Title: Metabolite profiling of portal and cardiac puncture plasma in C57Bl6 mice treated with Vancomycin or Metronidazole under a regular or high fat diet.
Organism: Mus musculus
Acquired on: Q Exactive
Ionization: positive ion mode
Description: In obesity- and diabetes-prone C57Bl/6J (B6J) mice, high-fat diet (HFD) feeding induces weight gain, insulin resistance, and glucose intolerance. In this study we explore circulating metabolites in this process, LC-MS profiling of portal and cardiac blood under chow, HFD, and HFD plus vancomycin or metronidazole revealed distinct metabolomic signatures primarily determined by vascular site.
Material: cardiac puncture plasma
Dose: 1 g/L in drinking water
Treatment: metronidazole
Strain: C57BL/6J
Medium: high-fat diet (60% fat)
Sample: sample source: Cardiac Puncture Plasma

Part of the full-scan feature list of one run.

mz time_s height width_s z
261.129 279 2.3e5 7 -
186.221 279 4.1e5 7 1
228.267 279 2.6e5 6 -
172.096 279 1.7e5 6 -
126.021 280 1.6e6 1 -
496.269 280 6.9e5 3 1
538.278 280 1.3e6 3 1
342.137 280 8.2e5 1 -
154.016 280 4.9e5 2 -
515.312 280 3.8e5 2 -
226.036 280 3.3e5 2 -
497.301 280 3.1e5 2 -
80.020 281 2.2e6 1 -
517.327 281 1.7e6 2 1
168.031 281 9.2e5 3 -
361.271 281 1.9e5 2 1
531.307 281 1.4e6 3 1
514.280 281 1.3e6 3 -
339.287 281 5.3e5 3 1
500.300 281 5.1e5 3 1
198.042 281 3.0e5 2 -
478.259 281 3.0e5 2 1
337.271 281 5.8e5 2 1
282.277 281 5.5e5 2 -
259.073 282 3.4e5 3 -
594.308 282 8.4e5 2 -
561.352 283 1.5e6 3 1
218.046 284 9.3e5 3 -
163.059 284 2.6e5 2 -
284.204 284 7.1e5 3 -
157.027 284 1.7e6 3 -
159.956 284 4.3e5 5 -
80.557 284 3.9e5 3 -
259.073 284 3.9e5 2 -
342.136 284 1.9e6 2 -
180.085 284 8.8e5 2 -
158.040 285 5.6e5 1 -
697.204 285 1.6e6 2 -
144.987 285 1.3e6 1 -
160.015 285 1.0e6 4 -
256.958 285 4.8e5 2 -
161.026 286 9.6e5 5 -
160.033 286 1.3e6 6 -
139.053 286 4.2e5 6 -
239.147 287 2.5e6 13 -
256.174 287 1.2e6 1 -
233.061 287 4.5e5 3 -
80.557 287 5.0e5 2 -
160.075 287 4.0e5 9 -
83.016 288 1.0e6 5 -
284.204 288 5.5e5 2 -
168.064 288 4.8e5 6 -
158.041 288 5.2e5 6 -
157.027 289 2.4e6 2 -
151.061 289 3.7e5 6 -
101.003 289 1.8e6 7 -
160.016 289 8.5e5 6 -
391.098 290 1.5e6 4 -
159.957 290 3.5e5 2 -
159.038 290 1.5e6 7 -
616.170 290 1.0e6 4 -
77.528 290 3.6e5 3 -
250.109 290 3.3e5 4 -
408.318 291 3.9e5 1 -
83.016 291 8.7e5 2 -
164.036 291 3.1e5 4 -
694.183 291 3.1e5 3 -
617.173 293 6.4e5 2 -
256.958 293 6.2e5 3 -
408.311 293 3.0e5 2 -
188.102 293 5.9e5 3 -
117.005 293 5.0e5 2 -
640.080 293 4.0e5 6 -
200.100 293 1.9e5 5 -
135.499 293 6.3e5 3 -
209.942 293 2.5e5 2 -
206.120 293 2.1e5 4 -
383.113 294 5.6e5 2 -
366.099 294 5.5e5 3 -
159.957 294 1.9e5 3 -
275.991 294 1.9e5 2 -
199.099 294 1.7e6 9 -
178.945 294 4.2e5 2 -
79.012 294 2.2e6 2 -
138.048 294 5.9e5 3 -
160.018 295 2.0e5 2 -
97.028 295 9.1e5 7 -
271.090 295 7.8e5 7 -
319.136 295 6.6e5 2 -
386.143 295 6.2e5 2 -
408.302 295 4.2e5 3 -
163.059 296 1.5e6 10 -
172.955 297 1.2e6 5 -
298.059 297 7.8e5 3 -
98.511 297 6.6e5 1 -
182.984 297 4.2e5 3 -
208.029 297 4.0e5 2 -
174.952 297 3.9e5 2 -
128.513 297 3.6e5 2 -
145.049 297 2.5e6 10 -
85.028 297 1.7e6 10 -
538.278 297 1.3e6 4 1
234.988 297 3.2e5 2 -
127.038 298 1.2e6 9 -
144.065 298 4.2e5 2 -
109.028 298 3.1e5 6 -
162.075 298 7.0e5 8 -
199.024 298 3.3e5 3 -
640.056 298 2.7e5 2 -
283.173 298 2.6e5 2 -
146.052 298 2.6e5 3 -
110.019 298 6.0e5 3 -
130.158 298 4.8e5 4 -
391.098 298 2.9e5 2 -
383.113 299 4.1e5 3 -
275.991 299 2.9e5 4 -
126.021 299 2.9e5 2 -
143.106 299 2.4e5 1 -
219.537 299 2.4e5 3 -
270.089 299 2.2e5 3 -
290.073 299 2.0e5 2 -
365.102 299 1.7e5 1 -
244.077 299 1.0e6 3 -
154.049 299 7.4e5 3 -
344.080 299 6.2e5 3 -
360.147 299 3.0e5 2 -
410.048 299 2.8e5 2 -
204.085 299 2.4e5 2 -
262.126 299 1.9e5 1 -
136.038 299 4.4e5 4 -
651.529 299 3.4e5 3 1
219.025 299 3.0e5 3 -
169.027 299 1.9e5 2 -
125.095 300 1.8e5 3 -
269.086 300 1.4e6 4 -
244.153 300 4.9e5 8 -
81.025 301 1.3e6 6 -
625.513 301 1.1e6 3 1
580.411 301 2.4e5 1 -
227.149 302 4.0e5 5 -
623.497 302 2.4e5 3 -
630.544 303 3.1e5 5 -
517.299 303 2.0e5 3 -
613.513 303 1.9e5 3 -
599.499 303 2.3e6 3 1
480.275 303 1.4e6 3 1
81.018 303 3.3e5 2 -
499.288 303 2.2e5 3 -
181.052 303 5.0e5 5 -
136.061 303 3.9e5 2 -
117.054 303 2.2e5 6 -
151.096 304 8.7e5 73 -
601.515 304 1.1e6 3 1
269.099 305 3.5e5 5 -
483.373 305 1.7e5 3 -
74.096 305 1.2e6 1 -
136.061 305 6.0e5 2 -
262.163 305 3.7e5 5 -
466.172 305 3.2e5 3 1
79.019 305 1.7e6 5 -
474.324 306 2.2e5 4 -
152.056 306 3.7e5 5 -
578.518 306 1.8e5 4 -
575.499 306 1.6e6 3 1
577.515 307 4.6e5 3 -
240.151 307 2.0e5 16 -
202.052 307 2.1e5 5 -
226.127 307 2.0e5 6 -
631.444 307 2.2e5 5 -
172.096 308 1.2e6 9 -
79.031 308 1.8e5 2 -
190.106 308 7.6e5 7 -
196.125 308 1.7e5 29 -
391.099 308 4.5e5 3 1
80.020 309 2.2e6 6 -
256.174 309 5.5e5 28 1
140.999 309 4.0e5 20 -
416.282 309 2.8e5 5 1
219.025 309 1.9e5 5 -
130.060 309 4.6e5 27 -
260.073 309 3.9e5 15 -
307.024 309 2.3e5 3 -
263.072 309 5.3e5 12 -
602.425 309 3.0e5 7 2
74.096 309 1.9e6 4 -
212.088 309 2.5e5 4 -
264.132 309 2.3e5 20 -
182.984 310 6.6e5 10 -
573.404 310 2.6e5 6 1
256.067 310 2.4e5 4 -
98.511 310 1.8e5 3 -
83.060 310 9.6e5 36 1
240.179 310 3.7e5 29 -
342.136 310 2.0e5 4 -
114.065 310 1.8e5 19 -
300.199 310 2.4e6 8 1
283.173 310 1.1e6 7 1
166.071 310 3.5e5 5 -
328.230 310 2.9e5 7 -
110.019 310 2.3e5 4 -
